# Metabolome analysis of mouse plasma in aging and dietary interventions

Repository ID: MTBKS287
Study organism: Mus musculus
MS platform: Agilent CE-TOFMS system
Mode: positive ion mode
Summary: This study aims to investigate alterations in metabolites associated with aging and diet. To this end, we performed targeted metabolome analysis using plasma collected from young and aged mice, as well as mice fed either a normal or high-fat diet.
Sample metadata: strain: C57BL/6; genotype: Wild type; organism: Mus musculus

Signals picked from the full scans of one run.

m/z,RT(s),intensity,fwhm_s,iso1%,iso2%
66.634,3197,4.6e3,5,-,-
68.017,3197,4.1e3,9,-,-
67.361,3197,2.5e3,11,-,-
64.984,3199,2.7e3,9,-,-
165.063,3200,3.9e3,7,-,-
425.219,3203,6.6e3,8,-,-
66.813,3203,3.6e3,7,-,-
97.211,3203,2.5e3,6,-,-
65.921,3205,9.7e3,3,-,-
66.230,3205,8.1e3,10,-,-
68.024,3205,3.8e3,5,-,-
66.516,3205,4.9e3,6,-,-
116.986,3207,4.7e3,18,-,-
413.331,3207,3.2e3,5,-,-
66.028,3209,8.4e3,6,-,-
67.171,3211,3.5e3,9,-,-
67.162,3211,3.8e3,5,-,-
165.059,3211,3.7e3,15,-,-
97.216,3211,2.5e3,7,-,-
425.213,3212,6.3e3,3,-,-
151.095,3213,3.6e3,10,-,-
66.935,3213,3.1e3,6,-,-
107.072,3214,4.0e3,40,-,-
66.502,3215,5.0e3,6,-,-
297.245,3216,2.6e3,24,-,-
83.149,3217,2.8e3,27,-,-
68.024,3218,4.0e3,4,-,-
68.071,3221,2.6e3,9,-,-
68.017,3222,3.8e3,9,-,-
297.239,3222,2.6e3,8,-,-
93.049,3225,3.2e3,7,-,-
83.149,3226,2.8e3,29,-,-
487.359,3227,3.5e3,441,-,-
68.076,3230,2.7e3,7,-,-
117.010,3231,2.8e3,7,-,-
66.888,3231,3.5e3,9,-,-
151.089,3234,4.2e3,69,-,-
107.069,3234,3.9e3,3,-,-
67.167,3235,3.5e3,7,-,-
66.024,3235,8.8e3,8,-,-
67.337,3235,2.5e3,3,-,-
65.921,3236,1.0e4,6,-,-
66.521,3236,4.9e3,5,-,-
66.672,3236,4.4e3,7,-,-
66.493,3237,5.5e3,5,-,-
134.997,3237,5.8e3,7,-,-
66.540,3237,4.8e3,9,-,-
135.002,3238,6.9e3,25,-,-
87.080,3238,2.6e3,71,-,-
66.690,3239,4.1e3,5,-,-
182.033,3239,3.1e3,92,-,-
66.029,3239,8.7e3,5,-,-
165.006,3239,2.7e3,5,-,-
66.160,3240,1.3e4,33,-,-
162.991,3243,3.8e3,9,-,-
66.841,3245,3.6e3,6,-,-
66.592,3245,4.7e3,5,-,-
66.879,3245,3.5e3,5,-,-
66.024,3247,8.6e3,7,-,-
67.026,3247,3.4e3,8,-,-
385.291,3248,2.6e3,38,-,-
66.709,3251,4.0e3,7,-,-
64.980,3251,2.6e3,3,-,-
65.939,3253,9.4e3,5,-,-
68.023,3253,3.9e3,12,-,-
135.002,3253,5.8e3,5,-,-
162.990,3255,4.5e3,14,-,-
83.149,3255,2.8e3,5,-,-
425.220,3255,6.5e3,23,-,-
297.239,3256,2.6e3,20,-,-
66.756,3257,3.8e3,8,-,-
67.200,3257,3.1e3,11,-,-
66.596,3257,4.6e3,5,-,-
425.213,3258,6.3e3,16,-,-
66.483,3259,5.3e3,6,-,-
66.808,3259,3.7e3,4,-,-
65.771,3261,1.3e4,5,-,-
66.281,3261,7.1e3,8,-,-
67.261,3261,2.6e3,6,-,-
297.245,3261,2.6e3,5,-,-
67.233,3261,2.9e3,7,-,-
66.028,3262,8.9e3,13,-,-
67.450,3262,2.5e3,6,-,-
66.507,3263,5.1e3,6,-,-
134.997,3265,4.8e3,5,-,-
97.170,3266,6.5e3,4,-,-
66.206,3267,9.1e3,5,-,-
97.202,3267,2.4e3,5,-,-
135.002,3269,5.8e3,7,-,-
162.995,3269,4.2e3,17,-,-
66.512,3269,5.1e3,6,-,-
97.172,3269,4.0e3,16,-,-
68.014,3270,3.8e3,4,-,-
413.331,3270,3.0e3,7,-,-
425.220,3271,6.6e3,11,-,-
66.672,3271,4.2e3,5,-,-
66.653,3273,4.4e3,5,-,-
116.986,3274,4.3e3,5,-,-
117.009,3274,2.5e3,5,-,-
66.160,3275,1.3e4,5,-,-
297.245,3276,2.5e3,19,-,-
68.019,3277,3.8e3,5,-,-
162.990,3277,3.8e3,13,-,-
66.212,3277,9.4e3,10,-,-
66.610,3277,4.4e3,8,-,-
68.067,3278,2.6e3,7,-,-
134.997,3281,4.9e3,3,-,-
93.049,3281,3.1e3,9,-,-
65.939,3282,9.5e3,5,-,-
97.170,3284,4.0e3,7,-,-
83.149,3285,2.9e3,24,-,-
107.072,3285,3.8e3,57,-,-
67.171,3286,3.5e3,4,-,-
67.209,3287,2.9e3,6,-,-
311.261,3288,4.0e3,9,-,-
425.213,3290,6.4e3,7,30,-
66.926,3290,3.3e3,7,-,-
68.067,3290,2.6e3,5,-,-
135.002,3291,5.1e3,5,-,-
66.804,3291,3.6e3,3,-,-
66.851,3291,3.4e3,7,-,-
297.239,3291,2.5e3,7,-,-
66.644,3292,4.3e3,7,-,-
65.996,3295,8.8e3,6,-,-
66.343,3296,6.5e3,5,-,-
66.314,3297,6.9e3,4,-,-
